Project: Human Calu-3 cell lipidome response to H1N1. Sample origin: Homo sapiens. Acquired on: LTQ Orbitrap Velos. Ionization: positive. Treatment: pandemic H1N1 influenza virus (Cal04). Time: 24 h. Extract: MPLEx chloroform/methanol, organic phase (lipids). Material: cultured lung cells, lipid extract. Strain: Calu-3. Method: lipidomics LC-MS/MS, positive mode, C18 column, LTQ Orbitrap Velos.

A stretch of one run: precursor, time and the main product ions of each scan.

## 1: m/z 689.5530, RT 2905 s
mz,intensity
184.1649,999
185.0441,400
287.8379,317
341.1918,226
503.0972,235
511.6945,849
543.7631,150
575.0045,333
671.8560,853
677.1388,352

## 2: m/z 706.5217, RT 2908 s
mz,intensity
124.9984,21
184.0712,999
185.0747,236
186.0754,108

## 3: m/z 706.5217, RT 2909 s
mz,intensity
183.9948,999
184.9853,218
185.9781,142
482.3913,94

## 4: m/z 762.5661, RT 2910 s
mz,intensity
184.0008,446
185.0407,42
185.9839,40
575.6606,57
576.6663,104
577.5577,638
603.7396,40
621.5331,680
664.5560,97
701.4885,25
703.6218,36
704.5443,999
705.4260,26
744.6876,198
745.6514,46

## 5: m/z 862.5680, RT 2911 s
mz,intensity
520.6196,82
537.6024,37
558.2551,35
575.2651,43
580.2390,36
590.4821,42
663.5381,193
741.6145,37
761.5540,146
775.9177,85
791.9650,34
802.4911,50
803.6095,34
804.7137,42
817.6135,39
844.5848,999
845.4781,111
862.5808,142

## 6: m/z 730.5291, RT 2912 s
mz,intensity
184.0829,999
185.0210,37
185.9459,64
325.2111,73
467.7434,88
494.5736,41
495.4034,31
512.6794,49
533.5580,34
583.2844,39
597.3844,27
633.7861,37
652.5334,56
670.2172,38
671.5006,105
712.4976,60
713.4832,66
714.5146,64

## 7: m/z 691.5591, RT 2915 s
mz,intensity
184.0712,999
185.0747,274
186.0754,114

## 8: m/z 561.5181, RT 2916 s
mz,intensity
141.1608,133
179.1832,84
225.2362,330
237.2207,116
249.2027,90
263.3101,250
281.2687,999
307.3546,114
319.3271,207
321.3480,319
369.3743,144
385.1074,84
486.4511,125
501.1952,89
503.3127,424
515.3511,127
543.5120,885
544.3061,279

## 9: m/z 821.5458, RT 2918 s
mz,intensity
184.1446,346
339.2733,474
463.3827,300
464.3364,863
465.3027,545
481.4544,244
482.2551,330
483.5066,324
485.3085,430
561.6392,244
635.5092,228
675.5037,209
734.4982,259
762.6542,262
765.6780,421
779.0818,218
803.6676,999
811.8352,163

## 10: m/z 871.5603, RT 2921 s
mz,intensity
99.9231,59
114.9453,53
136.1166,56
139.1163,53
165.8956,49
184.0714,568
261.0336,66
283.0156,999
287.2374,69
313.2475,87
328.0732,56
343.2654,101
349.8037,56
360.2570,61
589.5078,148
590.9254,71
611.5317,420
679.9932,65

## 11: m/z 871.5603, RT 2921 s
mz,intensity
283.0496,169
369.2325,28
407.3497,31
485.3383,23
487.5210,28
505.3029,115
529.4440,35
585.2736,29
589.5837,147
611.6687,999
614.2078,25
615.5157,33
686.8888,35
691.4916,31
709.7430,31
784.3376,67
853.7051,128
854.3707,24

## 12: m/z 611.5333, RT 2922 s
mz,intensity
131.0519,108
135.0782,140
187.1447,93
189.1360,172
191.1115,71
199.0942,99
203.1770,391
205.1224,199
225.2255,92
227.2026,71
269.2202,876
271.3128,123
281.1704,183
287.3376,259
289.3360,212
307.3244,999
379.3893,113
504.8725,110

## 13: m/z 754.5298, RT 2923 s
mz,intensity
184.1254,490
199.1437,43
292.3283,24
384.2170,23
414.3725,61
492.2975,84
507.2753,22
551.5809,30
570.3526,127
571.6025,114
574.6002,54
629.8468,56
676.3708,47
693.8966,223
694.5309,999
695.6622,342
736.5646,48
748.9640,22

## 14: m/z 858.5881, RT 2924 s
mz,intensity
184.0406,999
258.1632,336
284.0390,117
459.2558,140
503.1024,393
521.3408,117
601.7489,93
651.3613,151
673.4901,207
675.5663,80
715.5510,81
757.6304,143
771.5983,317
790.6494,99
799.5056,618
830.7716,79
840.3483,246
841.6223,464

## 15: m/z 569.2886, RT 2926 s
mz,intensity
401.1025,201
457.1644,999
513.2264,142

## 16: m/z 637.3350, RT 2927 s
mz,intensity
212.1135,25
319.1285,21
367.3255,78
368.2838,37
375.1954,57
431.2845,165
432.2077,63
507.4455,36
513.4785,27
525.2498,22
581.3473,999
582.2073,84
619.6012,26

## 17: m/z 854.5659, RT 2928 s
mz,intensity
184.0275,532
227.0513,88
255.2425,431
286.9299,82
387.4194,92
485.2941,125
579.7944,126
712.7050,89
753.1230,187
756.7214,192
767.5862,999
768.5665,131
769.5297,123
794.5892,164
795.6770,411
813.6912,88
836.7372,347
837.6470,491

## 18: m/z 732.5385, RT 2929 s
mz,intensity
183.9779,999
185.0511,207
186.0742,37
222.1624,72
325.2222,88
326.2575,40
421.8327,27
442.3710,34
477.4200,29
496.4395,41
559.3978,35
612.6210,30
672.3468,29
674.9973,35
702.6226,43
713.5189,38
714.5746,54
726.5101,36

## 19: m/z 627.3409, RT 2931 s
mz,intensity
163.1901,20
265.2899,62
271.2802,110
289.2330,25
337.3546,32
339.3098,999
340.2263,31
341.3346,28
345.2665,167
371.3803,23
393.3852,22
553.7284,23
571.5734,22
609.6859,24

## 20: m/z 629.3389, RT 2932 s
mz,intensity
136.1700,136
191.2340,144
203.1839,219
216.1886,138
229.2565,190
265.2545,272
267.2496,137
273.2956,137
310.1604,154
328.3647,173
339.3053,696
340.3034,999
341.4112,477
345.2769,290
346.2998,155
395.3191,135
607.2648,211
611.3973,194

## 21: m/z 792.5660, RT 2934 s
mz,intensity
183.9820,999
311.2621,94
399.3524,216
408.3543,93
530.0624,99
536.4530,214
543.6803,132
557.7750,106
586.2082,122
609.4547,546
610.5143,107
651.5403,116
673.7424,112
732.5005,242
733.5710,614
749.7565,149
773.8235,150
774.6647,728

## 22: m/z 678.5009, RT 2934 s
mz,intensity
184.1159,999
367.3152,51
395.2569,62
412.0158,33
423.3860,33
620.7889,36
622.5125,47
647.5247,46
648.4745,197
656.2735,27
661.4679,131

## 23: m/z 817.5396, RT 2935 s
mz,intensity
129.0277,27
184.0711,999
185.0746,109
190.8170,33
219.1712,270
309.1422,32
336.1947,29
388.2071,30
394.4088,30
401.8032,27
457.2715,30
462.3534,29
516.0357,29
521.2287,31
538.5186,31
685.1635,25
758.8682,29
785.2532,25

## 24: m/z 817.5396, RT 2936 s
mz,intensity
184.0853,792
219.1650,999
429.1651,194
449.3565,205
521.3462,274
549.5059,309
632.2380,204
688.5729,392
699.6151,179
701.5460,297
741.8834,243
744.5934,233
757.8567,211
758.5333,296
761.5508,173
799.6053,722
800.7095,280
808.6030,287

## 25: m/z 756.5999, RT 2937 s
mz,intensity
176.8163,33
184.1294,999
186.0637,25
504.5191,81
593.6145,33
611.5522,204
655.6953,91
697.5870,127
728.6482,57

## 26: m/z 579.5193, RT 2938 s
mz,intensity
123.1564,104
136.0583,73
151.1449,109
165.1176,74
221.2493,93
222.2057,67
239.1920,529
240.2461,382
247.2341,151
248.2056,214
265.2140,925
266.1978,999
267.2574,141
321.3489,321
322.3439,465
504.5891,410
505.5455,86
522.5882,66

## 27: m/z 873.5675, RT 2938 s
mz,intensity
92.0751,38
109.1001,56
184.0711,999
185.0752,86
187.0523,37
222.0092,107
230.8464,45
264.2657,228
265.2689,119
283.0144,102
314.1897,41
348.6939,35
383.4258,42
419.4995,37
572.0529,41
613.5315,44
630.2122,44

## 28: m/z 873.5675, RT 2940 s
mz,intensity
184.1822,167
222.1025,77
283.0665,75
309.2660,86
506.3221,93
509.4218,156
531.5884,225
549.4840,161
578.6133,111
581.5555,93
611.7759,214
612.6635,398
613.6338,999
674.3182,92
688.7517,524
814.6774,146
854.9092,81
855.8252,413

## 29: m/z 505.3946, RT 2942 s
mz,intensity
142.1009,68
167.1558,54
223.1100,115
239.1966,81
280.9900,92
327.3613,63
361.4184,125
417.1256,328
423.4236,68
445.4880,310
447.2782,149
449.4210,316
460.3674,88
470.0039,106
471.2453,208
487.4486,999
488.3461,125
489.0496,135

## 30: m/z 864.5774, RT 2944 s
mz,intensity
258.0674,999
262.0526,244
580.3844,300
582.3618,395
607.5131,671
645.2010,233
648.4379,222
720.1510,235
763.6616,203
786.6240,225
804.5770,248
805.7723,445
806.5828,381
828.5460,331
832.5861,415
846.6722,649
847.5795,607
855.1233,544

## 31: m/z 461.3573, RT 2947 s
mz,intensity
141.0900,483
149.1271,56
155.0421,377
289.1192,999
303.1627,777
307.2363,247
321.2330,322

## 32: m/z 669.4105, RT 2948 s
mz,intensity
125.9961,432
183.2020,122
283.1896,137
384.2332,267
392.4380,201
429.1634,168
515.3835,331
518.4682,250
557.3260,438
609.1927,370
613.2879,999
613.9693,455
639.3887,225
639.9954,148
640.8650,358
651.4957,945
664.2161,294

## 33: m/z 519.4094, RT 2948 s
mz,intensity
163.0168,41
262.1838,230
263.1796,531
265.1667,77
285.3017,43
313.3413,39
344.0605,36
393.1210,38
422.3493,51
445.3911,36
476.2835,48
483.4287,48
489.4310,139
491.5429,66
501.4719,999
504.3080,124
504.9572,63
510.3504,73

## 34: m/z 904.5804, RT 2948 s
mz,intensity
231.1732,136
287.0310,498
535.2802,104
566.2283,132
573.7320,142
597.6324,113
621.2694,268
641.7163,183
649.3787,242
673.5589,98
715.7911,137
731.5258,170
742.6437,100
782.8809,89
846.7524,193
869.8418,138
886.6643,999
887.9592,128

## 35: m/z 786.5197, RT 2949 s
mz,intensity
184.0275,698
184.8636,46
508.3883,41
568.3683,43
592.7368,31
601.5657,999
602.7122,62
603.6451,79
627.6261,35
645.6257,110
688.5712,78
697.6237,29
727.5175,207
730.4131,34
768.6455,412
769.6693,56
770.6753,48
786.5100,260

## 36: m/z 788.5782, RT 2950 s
mz,intensity
184.0841,999
317.3057,55
496.5477,42
504.5151,65
522.5095,130
550.3462,50
553.4372,37
600.7073,67
603.6216,348
610.6038,51
702.4857,36
712.4548,35
728.5181,55
729.5774,166
756.5889,53
769.7855,35
770.6428,305
771.6067,87

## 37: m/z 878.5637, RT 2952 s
mz,intensity
184.1938,202
298.9881,147
328.6979,210
553.5760,137
623.2607,150
670.4479,135
679.7148,116
684.9438,131
734.6910,115
761.8396,209
764.7271,125
802.6490,276
818.4575,215
819.6127,375
820.7960,190
834.8531,146
860.6199,999
861.7239,324

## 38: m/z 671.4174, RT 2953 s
mz,intensity
184.0325,635
396.2267,218
415.2656,276
429.1048,159
455.5484,277
461.1763,187
477.4880,203
488.7090,158
559.2861,144
611.8718,390
612.4864,999
613.3937,498
615.3213,230
628.2083,185
631.5380,189
653.5705,887
654.7327,764
655.5985,406

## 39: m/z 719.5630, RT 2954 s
mz,intensity
184.0113,999
185.0495,141
199.1654,41
361.3887,31
369.2033,26
405.1811,30
424.7888,27
442.4136,32
468.2603,26
621.3595,37
626.7217,30
627.3483,28
661.4131,47
662.3153,23
692.1162,39
700.1046,49
702.4280,326
703.0569,62

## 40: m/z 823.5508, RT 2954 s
mz,intensity
120.9648,247
124.9976,24
184.0710,999
185.0749,112
222.0111,89
270.3042,24
277.6983,24
337.2702,31
339.2853,273
361.2625,22
365.3008,249
367.3162,37
387.2830,45
459.2439,138
485.2576,176
578.7017,26
580.1075,21
580.1555,20

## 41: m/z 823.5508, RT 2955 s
mz,intensity
184.0827,45
339.3937,124
340.3305,42
361.3240,47
457.3761,190
459.2582,729
461.2655,126
483.4083,45
485.3446,999
578.0560,67
602.8621,35
640.6774,36
679.2408,47
763.5020,41
764.8352,39
767.5364,61
777.7405,119
805.7982,157

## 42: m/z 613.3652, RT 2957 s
mz,intensity
444.1747,84
445.1786,110
499.2346,49
500.2368,458
501.2401,999
556.2996,45
557.3017,222

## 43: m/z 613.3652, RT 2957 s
mz,intensity
311.2984,22
327.3877,152
341.3398,21
500.3894,28
501.3181,70
555.4491,30
556.4540,179
557.3513,999
558.1264,26
578.3593,22
595.4292,60
596.3051,31

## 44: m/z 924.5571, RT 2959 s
mz,intensity
314.2073,94
577.6432,250
632.2297,124
655.6510,83
663.5864,206
664.4725,999
706.1328,156
713.6296,82
730.7167,462
762.5549,107
776.7668,91
864.8844,124
865.8719,95
889.7445,117
891.8438,93
905.6971,114
906.7709,171
916.1005,85

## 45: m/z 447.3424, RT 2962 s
mz,intensity
141.0599,455
149.0205,166
287.9094,44
289.1937,999
307.2142,217
389.3937,42

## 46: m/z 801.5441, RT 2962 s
mz,intensity
184.0118,658
185.1479,149
219.1496,770
365.2542,211
567.4913,104
597.2648,127
647.6864,172
651.7285,133
663.6024,120
665.3903,287
743.3782,236
757.5083,300
758.7113,124
769.6530,195
773.9357,122
782.9609,288
783.6362,776
784.5625,999

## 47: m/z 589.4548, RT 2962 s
mz,intensity
135.1123,40
177.1096,28
251.2053,41
259.2918,39
265.3135,52
277.2410,63
307.2831,43
313.3799,999
318.2186,32
319.3134,59
325.1089,46
327.2914,467
338.2650,31
367.4154,51
515.5653,97
529.7952,34
570.6611,92
571.6883,113

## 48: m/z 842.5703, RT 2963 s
mz,intensity
253.1773,240
475.1771,286
485.1412,457
561.8248,587
577.4915,718
579.5240,187
583.6459,912
607.3782,242
681.3649,395
700.7030,278
745.7842,189
784.4901,890
785.3640,216
808.4514,330
813.3198,789
816.0526,388
825.5309,999
835.8926,692

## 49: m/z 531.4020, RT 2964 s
mz,intensity
98.9860,60
185.0755,98
206.9645,36
273.2380,344
289.2031,114
291.1198,90
333.4110,38
345.2386,999
349.3389,50
457.7753,130
459.8171,103
471.8869,43
485.4726,84
487.4586,65
511.1423,71
513.4367,219
522.9682,166

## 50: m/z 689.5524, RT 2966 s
mz,intensity
143.0209,190
144.1485,253
153.1876,289
184.1118,999
254.0454,108
303.2663,197
321.6799,712
333.3802,250
474.4410,459
609.7062,351
626.2617,157
650.1786,212
653.5699,464
660.6577,459
670.8195,264
680.0486,637

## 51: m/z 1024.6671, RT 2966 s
mz,intensity
264.2131,36
502.6560,25
520.5999,201
538.5728,41
682.5723,24
700.7775,23
844.6282,124
862.8435,78
1006.7091,999
1007.4531,60

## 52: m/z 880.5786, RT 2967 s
mz,intensity
184.0730,237
286.9637,999
463.1688,260
513.3414,163
550.4530,137
577.5178,122
618.5686,98
625.4736,247
641.3990,77
707.7083,260
719.7715,80
768.5649,83
788.7321,85
807.4380,90
821.6217,468
862.2247,231
863.0529,106
863.8154,343

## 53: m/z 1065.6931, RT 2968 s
mz,intensity
249.2532,64
271.1238,32
326.9349,55
339.4175,35
341.3008,137
488.0479,156
488.8169,205
525.0891,121
592.0485,59
597.7474,223
655.3458,183
682.8553,141
777.9755,74
902.3650,104
903.5658,999
987.6555,96
1047.7831,106

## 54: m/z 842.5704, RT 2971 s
mz,intensity
315.1878,207
323.1760,137
475.3521,148
500.5658,158
518.6154,251
521.4872,148
574.6675,156
578.3737,135
585.5544,147
601.7865,162
622.6985,289
624.9949,134
634.4479,230
659.6310,339
783.4429,841
784.6091,200
810.7722,157
824.7841,999

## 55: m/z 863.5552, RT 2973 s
mz,intensity
184.1081,89
283.0152,136
419.2422,94
499.3931,277
519.5696,254
520.8064,270
525.3289,258
537.6185,312
538.5312,194
539.5945,269
598.4498,96
603.7588,402
607.5325,90
701.5679,235
803.6520,92
819.7167,103
845.6228,999
849.6147,93

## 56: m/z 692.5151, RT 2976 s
mz,intensity
184.0195,999
185.0285,170
438.3305,21
483.5553,106
502.7892,23
510.6610,71
595.6948,25
674.6683,26
675.5755,60

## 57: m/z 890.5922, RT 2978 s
mz,intensity
258.1091,641
309.3797,128
350.3094,226
540.3373,146
567.3914,156
589.7321,165
630.6487,200
633.6394,999
775.5150,201
779.6987,143
789.6178,591
814.0166,201
831.8857,136
832.7478,168
846.8483,186
855.5502,163
872.5875,468
873.7036,174

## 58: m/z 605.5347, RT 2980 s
mz,intensity
149.0434,101
150.0607,65
165.0845,71
178.1474,63
181.1059,62
248.3053,190
249.2417,80
265.1834,696
266.2331,999
267.1796,316
304.3543,82
321.2364,219
322.2528,249
323.2551,115
530.5747,77
531.4956,283
549.4595,59
588.3290,68

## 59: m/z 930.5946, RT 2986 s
mz,intensity
287.0760,656
309.2546,375
619.3071,390
628.7087,326
670.7444,341
674.5767,502
784.4680,375
806.3528,576
829.3727,383
838.3876,838
870.5559,392
883.6002,338
885.2264,389
885.8428,493
887.6940,843
911.7667,956
912.7733,999
913.7675,742

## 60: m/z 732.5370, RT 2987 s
mz,intensity
183.9855,999
184.9957,246
186.0067,113

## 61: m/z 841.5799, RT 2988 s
mz,intensity
283.2574,309
392.4340,264
485.2477,304
564.5938,242
584.7908,607
586.5052,124
657.0050,645
658.5299,622
668.5468,454
680.5247,274
707.6252,436
712.3708,198
717.7045,762
756.6206,434
780.1808,154
815.4240,549
823.8901,999
824.6240,989

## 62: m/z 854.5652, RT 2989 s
mz,intensity
184.0429,999
287.1136,169
507.5558,221
568.6382,283
586.8185,216
588.5197,246
633.5571,330
634.6415,356
707.4717,256
752.3530,226
753.5433,791
760.4916,180
771.5569,147
794.3940,205
795.2784,153
835.9077,208
836.7405,540
843.0643,233

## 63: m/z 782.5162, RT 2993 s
mz,intensity
184.0998,999
185.9706,95
260.0524,142
346.2755,126
509.5695,372
510.2686,88
548.1223,118
564.6378,159
583.5320,802
599.7639,143
601.5449,60
681.5173,433
685.4784,63
701.5768,67
711.2135,68
722.7131,65
723.5436,97
764.5861,250

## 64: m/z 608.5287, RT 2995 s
mz,intensity
365.9794,84
419.4565,116
427.2257,66
437.1734,260
463.3738,121
469.3234,59
510.5732,253
521.3055,273
552.3840,209
553.4481,407
559.0588,196
565.3042,162
567.0885,283
570.6983,54
591.1389,999

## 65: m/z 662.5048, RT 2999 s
mz,intensity
184.0930,999
185.2023,66
295.2253,52
425.3990,44
435.1271,28
450.2061,35
478.2095,45
480.4564,29
564.5952,37
603.6096,44
606.5428,38
607.2598,30
614.6626,30
642.7332,29
644.4382,131
645.3946,101
646.5692,116

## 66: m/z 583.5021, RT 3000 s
mz,intensity
187.2304,73
201.2230,136
257.3137,67
267.3238,106
269.2802,162
279.2858,999
285.2716,174
425.4795,62
463.4500,120
491.5564,278
492.5198,76
509.5973,409
523.3420,172
525.4380,83
526.8923,67
547.5653,208
565.5894,625
566.6328,105

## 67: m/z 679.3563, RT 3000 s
mz,intensity
184.0317,240
240.2772,22
414.1125,75
551.3214,30
567.3312,139
569.6891,70
577.4032,22
579.9051,25
623.4378,999
624.5241,41
661.5312,58
662.6148,104
670.5663,28
676.6013,43

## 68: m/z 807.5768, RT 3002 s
mz,intensity
184.0945,999
185.0455,89
221.8054,119
369.1084,72
370.1952,193
417.6948,60
487.3693,71
511.3566,48
535.4147,63
588.4260,233
589.4694,529
608.5294,42
680.4154,41
688.6426,60
706.4645,247
748.6115,118
789.6237,321
790.5299,154

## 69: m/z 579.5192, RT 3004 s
mz,intensity
123.1255,86
135.0956,101
137.0665,80
151.1469,111
163.1901,98
165.1547,70
237.2582,84
239.2280,473
240.2279,401
247.2230,215
248.1916,231
265.2289,916
266.2139,999
267.2530,141
321.2571,389
322.2646,516
323.2731,82
504.5085,304

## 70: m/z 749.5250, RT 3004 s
mz,intensity
183.9776,999
185.0897,48
364.3196,54
392.2759,124
548.7606,40
564.5688,244
577.5773,244
608.6382,77
609.6414,112
634.4395,43
651.5056,62
652.4148,66
688.7220,47
689.6815,50
690.5750,113
691.5643,82
731.6221,241
732.6438,103

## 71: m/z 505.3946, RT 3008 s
mz,intensity
238.0066,999
259.2495,174
299.1453,345
308.1484,320
311.3345,416
351.1488,269
352.0209,287
361.4153,274
391.6622,265
419.2121,364
431.1680,79
449.3159,251
459.3771,691
461.3145,261
487.3774,372
488.2911,257
496.2401,375

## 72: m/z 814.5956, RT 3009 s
mz,intensity
184.0910,999
184.9955,70
457.1517,63
475.3580,58
476.1855,71
558.4662,82
596.4443,305
626.4897,66
641.6187,119
642.6620,210
654.6637,51
687.3313,149
716.3926,86
754.4686,53
756.6548,72
764.5562,79
770.6610,62
782.5376,144

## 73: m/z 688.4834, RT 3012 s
mz,intensity
184.0921,310
185.1566,78
547.5560,999
548.8712,35
557.3735,24
600.8756,34
629.4658,76
652.8015,66
670.9115,41
671.6243,31

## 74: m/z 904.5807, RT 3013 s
mz,intensity
366.2597,234
397.3075,420
539.4678,181
541.3230,459
546.3776,163
548.4768,167
563.7749,235
584.7789,244
601.4772,284
651.3613,155
705.7292,282
737.6761,334
745.6165,458
845.6934,296
846.6353,736
869.3875,203
886.7207,999
887.7455,475
